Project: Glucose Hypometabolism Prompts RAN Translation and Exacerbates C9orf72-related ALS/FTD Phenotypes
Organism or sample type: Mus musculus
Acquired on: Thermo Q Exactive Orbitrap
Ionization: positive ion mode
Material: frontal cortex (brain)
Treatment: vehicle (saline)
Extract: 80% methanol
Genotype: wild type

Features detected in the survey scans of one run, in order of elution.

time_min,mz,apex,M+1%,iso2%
13.80,304.024,2.2e4,-,-
13.80,261.120,2.2e4,-,-
13.89,260.019,2.6e4,-,-
13.89,70.065,1.8e4,-,-
13.91,590.087,8.6e4,20,-
13.91,654.059,7.5e4,-,-
13.91,163.140,3.6e4,-,-
13.91,200.164,2.2e4,-,-
13.94,115.086,1.4e5,-,-
13.94,157.060,2.0e4,-,-
13.94,218.211,2.0e4,-,-
13.96,542.127,4.7e4,-,-
13.96,827.920,2.5e4,-,-
13.96,147.983,2.1e4,-,-
13.96,117.074,2.0e4,-,-
13.96,346.981,1.8e4,-,-
13.96,154.061,1.8e4,-,-
13.98,428.035,5.8e4,-,-
13.98,259.092,3.5e4,-,-
13.98,163.140,3.0e4,-,-
13.98,279.158,2.0e4,-,-
13.98,258.205,2.0e4,-,-
13.98,195.076,1.9e4,-,-
14.00,366.149,8.5e4,-,-
14.00,452.149,7.6e4,-,-
14.00,203.150,7.0e4,-,-
14.00,123.594,6.7e4,-,-
14.00,378.186,6.3e4,-,-
14.00,437.186,2.3e4,-,-
14.00,436.191,1.8e4,-,-
14.00,211.096,1.8e4,-,-
14.02,194.084,1.9e5,-,-
14.02,363.149,1.8e5,12,-
14.02,149.063,1.4e5,-,-
14.02,389.344,1.0e5,-,-
14.02,451.165,8.3e4,-,-
14.02,163.126,6.9e4,-,-
14.02,269.076,5.5e4,-,-
14.02,212.086,4.8e4,-,-
14.02,212.105,4.5e4,-,-
14.02,350.155,4.0e4,-,-
14.02,214.179,3.3e4,-,-
14.02,653.150,2.9e4,-,-
14.02,418.155,2.8e4,-,-
14.02,378.149,2.5e4,-,-
14.02,136.039,2.5e4,-,-
14.02,88.039,2.5e4,-,-
14.02,121.076,2.1e4,-,-
14.02,237.195,2.1e4,-,-
14.04,538.166,3.1e5,25,-
14.04,475.202,1.3e5,29,-
14.04,391.283,1.2e5,-,-
14.04,609.186,1.1e5,-,-
14.04,158.044,7.8e4,-,-
14.04,647.142,7.6e4,-,-
14.04,626.213,7.0e4,-,-
14.04,447.037,6.2e4,-,-
14.04,612.179,5.3e4,-,-
14.04,138.066,3.0e4,-,-
14.04,76.273,2.8e4,-,-
14.04,247.177,2.6e4,-,-
14.04,234.169,2.4e4,-,-
14.04,70.240,2.3e4,-,-
14.04,101.096,2.1e4,-,-
14.04,581.191,1.8e4,-,-
14.06,287.086,2.4e5,13,-
14.06,322.123,1.5e5,-,-
14.06,349.060,1.2e5,16,-
14.06,70.128,1.1e5,-,-
14.06,199.180,8.1e4,-,-
14.06,241.081,4.5e4,-,-
14.06,70.127,4.2e4,-,-
14.06,516.184,3.8e4,-,-
14.06,181.096,3.0e4,-,-
14.06,371.042,2.8e4,-,-
14.06,365.206,1.8e4,-,-
14.06,453.153,1.8e4,-,-
14.08,667.080,5.5e4,-,-
14.08,681.089,4.0e4,-,-
14.08,389.075,2.7e4,-,-
14.08,154.049,2.4e4,-,-
14.08,378.003,1.9e4,-,-
14.10,659.107,4.0e4,-,-
14.10,392.286,3.3e4,-,-
14.10,567.176,3.0e4,-,-
14.13,195.087,2.7e4,-,-
14.13,147.055,2.5e4,-,-
14.13,392.973,1.8e4,-,-
14.15,376.999,2.2e5,-,-
14.15,161.120,4.0e4,-,-
14.15,537.164,2.2e4,-,-
14.15,432.994,2.2e4,-,-
14.17,245.076,8.4e4,-,-
14.17,228.231,4.6e4,-,-
14.17,398.981,4.0e4,-,-
14.17,320.108,3.0e4,-,-
14.17,611.182,2.2e4,-,-
14.21,183.109,6.3e4,-,-
14.21,260.171,2.2e4,-,-
14.21,143.106,1.8e4,-,-
